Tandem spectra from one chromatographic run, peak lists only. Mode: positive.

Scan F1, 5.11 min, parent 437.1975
128.9530 5
133.0603 4
195.9694 4
196.9793 5
256.9175 5
273.0965 6
290.9633 8
301.1719 6
302.8564 5
303.1169 4
325.9004 4
329.8901 4
332.8589 5
339.1985 4
341.8760 4
361.0873 4
366.0855 4
378.8712 6
390.4189 5
390.8615 4
414.1610 4
416.8996 4
430.7900 4
435.1856 4
437.1919 100

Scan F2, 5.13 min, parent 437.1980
237.1142 9
260.9210 6
294.3548 6
304.8898 5
308.9017 5
312.8650 6
343.8590 5
344.8340 8
360.1087 6
360.8569 5
369.2458 5
375.1668 6
380.9989 5
396.9352 6
398.8766 5
410.7457 6
415.3246 6
415.9089 6
419.2236 5
420.8593 7
420.9370 5
437.1932 100

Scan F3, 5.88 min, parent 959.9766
247.1608 7
268.9519 6
288.9268 9
301.1757 7
408.1884 6
410.0241 7
577.7415 6
615.6988 6
627.7183 8
641.7485 6
691.7819 7
702.7662 6
760.2743 6
786.7553 6
810.9044 6
827.1322 7
833.6132 6
836.6962 7
839.3177 7
849.8508 7
850.6866 7
858.7923 9
861.9214 6
863.6403 7
867.9095 5
874.6658 5
884.6360 7
887.2902 10
893.2644 8
895.3238 7
896.6404 6
904.7222 7
915.7893 6
918.9904 7
923.8358 7
959.9650 100

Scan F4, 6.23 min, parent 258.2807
111.1318 7
119.0828 5
152.1055 4
155.9216 7
171.0312 6
176.0864 6
178.9903 5
179.9662 7
181.1189 5
182.9341 7
189.1571 5
199.0268 5
199.9207 6
201.9408 5
205.0412 5
205.0725 5
207.1785 11
214.9916 5
215.0178 6
216.9193 4
220.9359 6
228.0841 6
233.2136 5
234.9350 9
235.9297 6
236.9488 6
239.0983 5
240.2630 5
242.1393 6
252.9354 4
256.2556 8
256.2989 85
258.2775 100

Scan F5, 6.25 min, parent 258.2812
101.8583 6
111.1212 5
115.9671 5
121.0993 6
123.0795 7
143.9957 6
155.1050 5
179.9662 6
185.0805 4
189.1610 13
197.9864 6
199.9207 5
203.0765 5
207.1813 6
216.9263 3
217.8698 6
222.0733 5
234.9157 5
234.9371 7
235.9449 6
236.9402 6
254.9563 8
255.1279 5
256.2615 8
256.2988 52
258.2774 100

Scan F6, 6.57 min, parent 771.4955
301.1394 49
493.2669 63
603.7115 63
610.2233 61
624.7689 61
634.8536 100
639.9388 61
650.0128 68
653.7631 70
661.2704 63
665.7462 63
667.7299 65
719.8096 79
719.8843 75

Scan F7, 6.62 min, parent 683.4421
130.0378 2
199.0910 1
243.1155 3
315.2984 2
322.8675 2
343.2239 1
347.2512 1
363.0564 2
371.2137 2
416.7977 2
419.1766 3
419.2242 2
480.8579 2
522.8638 1
541.2963 2
560.2599 2
560.7548 1
563.7752 2
564.3046 2
571.2953 2
581.4156 1
586.8031 2
588.8057 1
597.3179 2
606.9131 2
609.0927 2
616.6660 2
620.7551 2
630.6877 1
636.8156 1
650.7541 2
651.1598 2
652.8776 2
668.9491 1
681.2673 2
683.4328 100

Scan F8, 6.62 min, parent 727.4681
235.1290 5
398.8084 5
435.2378 4
622.7355 5
642.2819 5
644.7609 4
646.6929 4
664.8013 5
681.7766 6
723.4905 4
725.4967 4
727.4576 100

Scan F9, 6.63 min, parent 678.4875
133.0854 88
200.1062 59
207.1349 77
216.1074 64
226.9459 55
243.1217 62
349.1639 62
372.7952 53
404.9169 77
450.9777 59
512.8046 64
530.7990 58
546.7510 73
562.7833 58
577.2334 64
584.7462 53
605.2869 74
630.2180 53
648.0856 70
662.4449 39
678.4808 100

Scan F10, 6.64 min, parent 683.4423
131.0841 1
158.9684 2
195.0984 2
199.0880 1
218.9168 2
226.9521 1
301.1409 2
403.8847 2
408.1800 2
408.8559 2
422.8010 1
435.2114 1
452.7975 2
462.9977 1
483.3625 1
531.7768 3
556.3572 1
559.1211 2
569.7413 2
573.2910 1
578.7988 1
591.2672 2
592.7103 2
597.0842 2
597.4149 1
597.8285 2
603.2131 2
608.7548 2
609.7960 1
616.8318 2
617.7460 2
624.2321 2
663.0327 3
675.5914 1
680.4527 2
683.4329 100

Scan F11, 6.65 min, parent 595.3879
128.9508 5
169.0948 5
275.1364 5
303.1371 4
315.1751 4
318.2034 5
338.8467 4
342.8778 4
366.8096 4
422.8050 6
469.2543 4
478.8353 3
486.8125 4
509.2779 3
510.2773 4
511.2887 4
538.8408 6
593.4907 6
595.3801 100

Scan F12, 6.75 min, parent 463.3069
127.0393 7
156.0760 8
194.9375 6
199.1001 7
200.0983 17
215.0852 12
244.9915 6
262.8926 6
330.1982 7
337.1625 15
349.1787 5
375.1827 8
377.1930 5
378.1850 7
391.2146 7
393.2486 11
418.9960 6
461.2771 6
463.3025 100

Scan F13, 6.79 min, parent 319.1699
185.1373 5
222.8777 4
234.8973 3
242.2910 4
243.0940 4
259.9283 5
262.1472 4
277.2467 3
278.1422 4
279.1655 4
280.9141 4
281.2378 4
285.0121 4
297.1889 4
302.1330 4
317.0081 4
317.2065 5
319.1663 100

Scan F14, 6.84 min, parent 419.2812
127.0458 1
128.9576 1
140.0819 1
148.9821 1
149.0234 1
155.0639 1
167.0615 1
221.9339 1
222.9032 1
228.9837 1
240.9112 1
289.9967 1
292.1190 1
293.1242 1
294.1397 1
302.0432 1
307.1459 1
309.1444 1
320.1735 1
322.8858 1
331.2147 1
332.8322 1
334.1589 1
334.8542 1
338.1145 1
350.9034 1
351.4032 1
360.8834 1
370.8768 1
381.1193 1
386.1052 1
393.0427 1
405.1979 1
413.8372 1
416.3473 1
419.2763 100

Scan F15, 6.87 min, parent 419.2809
112.0484 1
139.8888 1
142.0558 1
155.0573 1
157.0619 1
249.7457 1
290.9057 1
293.1382 1
294.9457 1
300.9096 1
309.3088 1
313.2100 1
321.1250 1
343.8514 1
364.8756 1
372.8725 1
389.2637 1
396.3598 1
417.2574 1
419.2765 100

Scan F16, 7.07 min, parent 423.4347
140.1437 23
152.0542 5
186.9239 4
203.0258 4
220.9299 4
222.2191 4
226.9465 4
277.9503 5
278.1196 5
288.9155 8
289.9329 4
313.2079 4
314.8755 4
326.3505 4
349.3659 5
358.1518 4
372.8925 5
385.1718 6
391.8724 4
400.2697 6
401.0785 4
420.2667 7
420.2927 8
421.1867 4
421.2311 4
421.2678 7
421.3093 5
421.5171 4
423.4305 100

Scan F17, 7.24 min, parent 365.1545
135.0514 22
158.9676 22
195.1151 20
226.9522 43
286.3275 36
297.9237 28
298.9586 22
300.1919 22
300.8855 41
307.1428 100
307.1773 28
308.1467 27
335.6595 27
344.9375 23
345.2111 26
349.2425 27
363.1460 20
363.1859 20
363.2615 48

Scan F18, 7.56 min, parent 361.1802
133.0636 12
134.0660 10
158.9610 15
171.1198 7
173.1174 8
189.1277 14
189.1837 9
190.1274 9
211.1076 7
220.9356 6
245.0627 10
246.8669 7
254.9088 8
263.1217 9
281.8928 8
300.0923 9
300.9319 6
304.9074 7
322.8433 7
332.8943 11
341.2917 9
354.8070 7
359.1466 7
359.3654 7
361.1776 100

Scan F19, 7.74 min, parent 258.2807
91.0528 4
107.0882 6
127.1491 6
180.0971 6
183.1307 5
188.9537 4
188.9825 5
189.1643 5
196.9181 5
197.9052 5
207.1728 6
223.1038 6
236.9402 6
238.0009 7
240.2711 5
254.9405 5
256.2615 9
256.2966 12
258.2774 100

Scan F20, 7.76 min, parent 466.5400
216.9131 70
220.0994 100
226.9512 91
308.9065 83
313.9714 70
330.8961 77
353.2936 77
401.1655 72
431.8236 70
436.9925 87
462.1803 74
463.7691 68

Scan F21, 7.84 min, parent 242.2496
46.9364 11
90.9445 6
107.9674 8
144.9455 7
158.9634 6
162.0853 8
167.1001 9
177.1259 7
177.1630 7
179.1421 6
180.0570 7
201.1411 9
202.9517 8
215.1258 7
217.0422 7
219.0524 5
220.0551 6
223.2048 6
224.9030 7
232.9341 8
233.2197 8
242.2466 100

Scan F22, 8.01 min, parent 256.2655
99.1129 1
102.0893 1
111.0771 1
111.1148 1
123.1192 1
130.0810 1
135.0723 1
140.9926 1
144.1366 1
145.1348 1
147.1173 1
169.1983 1
179.9688 1
188.9810 1
189.1615 1
195.1706 1
195.9026 1
195.9221 1
199.2036 1
200.1965 1
204.1755 1
213.9188 1
214.9330 1
215.1490 1
215.9292 1
217.0068 1
231.0453 1
234.9431 1
235.9356 1
237.1754 1
240.2628 1
240.7814 1
243.9264 1
254.0671 1
254.1464 1
256.2628 100

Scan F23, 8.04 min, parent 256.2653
74.1009 1
79.9962 1
100.9463 1
102.0893 2
116.1076 2
119.0588 2
134.9334 1
144.0626 1
145.0701 1
158.9332 1
163.1486 1
165.1632 1
178.9822 1
185.1210 1
186.1868 1
194.1380 1
195.9124 1
206.8376 1
214.9159 1
221.1518 1
231.9356 1
232.9461 1
234.0623 1
237.1819 1
238.2249 1
243.2337 1
252.9389 1
254.0671 1
256.2628 100

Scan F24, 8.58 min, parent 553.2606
91.0015 3
115.9629 4
133.0837 3
156.9249 3
158.9610 3
226.9534 5
232.9250 4
235.1234 3
288.9194 7
288.9471 3
300.2266 3
315.1235 5
354.8968 3
369.2727 3
400.8230 3
418.8712 3
419.1709 5
420.1698 3
430.9268 3
431.9149 3
439.8265 3
442.3178 3
472.7882 3
486.8876 3
500.8912 3
518.3318 3
519.7974 4
550.6263 3
553.2542 100

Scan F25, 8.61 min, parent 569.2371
158.9673 2
187.1415 2
226.9523 6
227.9579 2
291.1912 2
294.9386 3
362.9256 4
367.2370 2
386.8919 2
396.8124 2
430.9221 2
431.9157 2
454.6591 2
457.3410 2
459.8472 3
482.0162 2
492.7903 2
499.1500 2
499.9295 2
500.1328 2
502.7817 2
513.0717 2
520.9052 2
546.3426 2
556.4094 2
560.0303 2
567.2105 1
569.2290 100

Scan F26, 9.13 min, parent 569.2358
135.0770 16
158.9611 16
226.9501 100
256.2962 14
257.0360 16
261.0177 13
288.9304 15
288.9639 17
294.9398 14
301.1794 22
305.1758 18
330.8783 16
350.1995 14
362.9223 71
363.9339 28
379.9084 16
394.8723 13
410.4235 15
430.9085 33
431.9041 27
435.8864 16
436.3815 15
456.8476 14
459.8432 15
467.5319 15
486.1152 14
499.1530 19
502.9069 13
510.7707 14
565.6401 13

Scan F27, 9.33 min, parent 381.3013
109.1003 72
110.0959 7
127.1133 16
158.9588 7
186.1358 9
226.9499 12
233.1565 6
239.2342 8
240.2451 5
257.2599 6
264.9301 4
278.8572 8
292.1708 7
301.1799 5
301.2076 5
336.8613 5
342.2306 7
346.1631 9
357.2149 6
365.3391 6
378.4209 5
381.2989 100

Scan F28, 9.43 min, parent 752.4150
158.9635 5
196.8985 5
226.9491 6
262.1087 5
294.9323 5
302.1793 5
314.1761 5
464.3438 5
479.7813 5
482.8860 8
552.5240 5
604.7641 6
606.8363 6
637.2738 9
678.3313 5
680.7283 5
693.3335 7
693.4004 6
694.3580 4
694.4123 6
695.3491 5
696.3403 5
709.3806 100
709.4883 5
710.0344 3
710.3834 59
710.6067 5
711.3782 62
711.4456 6
712.3790 37
712.4602 5
713.3926 7
749.5292 6

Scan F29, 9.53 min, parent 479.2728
220.9507 8
256.2546 8
342.9996 6
344.9524 7
349.2463 7
350.2774 7
364.8797 6
381.2982 7
415.1341 6
434.7902 7
439.1237 11
439.1770 11
440.1380 6
441.1297 10
441.2904 5
442.1377 6
458.2309 7
476.3223 6
477.3952 6
479.2679 100

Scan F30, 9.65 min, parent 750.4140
709.3784 100
710.3819 50
711.3803 37
712.3787 25
713.3784 7

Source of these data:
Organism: Cyanobacteria
Acquired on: maXis
Preparation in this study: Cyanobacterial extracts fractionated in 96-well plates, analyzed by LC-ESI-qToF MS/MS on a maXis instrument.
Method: LC-ESI-qToF MS/MS, maXis
Study: Cyanobacteria
